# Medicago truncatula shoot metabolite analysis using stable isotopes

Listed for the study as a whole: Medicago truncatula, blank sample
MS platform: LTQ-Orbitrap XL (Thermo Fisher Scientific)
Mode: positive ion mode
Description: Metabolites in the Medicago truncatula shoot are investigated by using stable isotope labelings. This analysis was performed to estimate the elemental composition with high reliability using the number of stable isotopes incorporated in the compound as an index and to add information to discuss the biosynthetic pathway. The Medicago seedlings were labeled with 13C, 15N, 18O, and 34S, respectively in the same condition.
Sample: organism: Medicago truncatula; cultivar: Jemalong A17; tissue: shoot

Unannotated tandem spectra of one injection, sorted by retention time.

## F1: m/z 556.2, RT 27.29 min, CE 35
strong (>30%): 302.3 303.3 304.2 305.2 306.2
medium (5-30%): 178.1 301.3 307.2 308.3 540.3

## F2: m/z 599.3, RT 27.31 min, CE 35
strong (>30%): 371.2 372.2 389.1 390.1 407.0 408.1 565.1 566.2 582.2 583.3

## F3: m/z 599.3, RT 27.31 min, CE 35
strong (>30%): 407.0 555.4 582.1
medium (5-30%): 371.3 388.2 389.1 406.0 512.3 537.3 542.3

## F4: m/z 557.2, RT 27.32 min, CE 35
strong (>30%): 303.2 304.2 305.2 306.2 307.2
medium (5-30%): 302.2 308.2 494.2 523.3 541.3

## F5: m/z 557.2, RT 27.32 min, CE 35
strong (>30%): 302.3 303.2 304.2 305.2 306.2
medium (5-30%): 301.4 307.2 308.3 493.2 540.3

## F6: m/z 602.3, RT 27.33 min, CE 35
strong (>30%): 373.1 390.2 391.2 408.1 409.1 544.5 557.3 584.3
medium (5-30%): 372.1 583.5

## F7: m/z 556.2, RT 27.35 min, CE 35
strong (>30%): 302.3 303.2 304.2 305.2 306.2
medium (5-30%): 178.1 301.3 307.2 522.2 540.2

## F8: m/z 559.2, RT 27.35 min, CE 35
strong (>30%): 303.2 304.2 305.3 306.3 307.2
medium (5-30%): 302.2 308.2 494.3 514.4 541.2

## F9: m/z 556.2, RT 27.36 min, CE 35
strong (>30%): 302.2 303.2 304.2 305.2 306.2
medium (5-30%): 301.2 307.3 492.4 538.7 539.4

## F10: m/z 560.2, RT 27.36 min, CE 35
strong (>30%): 304.3 305.3 306.2 307.2 308.2
medium (5-30%): 303.3 309.2 524.1 541.7 542.4

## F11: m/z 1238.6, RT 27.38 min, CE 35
strong (>30%): 457.3 503.0 649.2 824.8
medium (5-30%): 603.2 665.0 792.9 827.1 956.6 1104.6

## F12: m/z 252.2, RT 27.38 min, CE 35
strong (>30%): 207.2
weak (<5%): 196.3 210.2 223.2 224.3 234.2 237.2
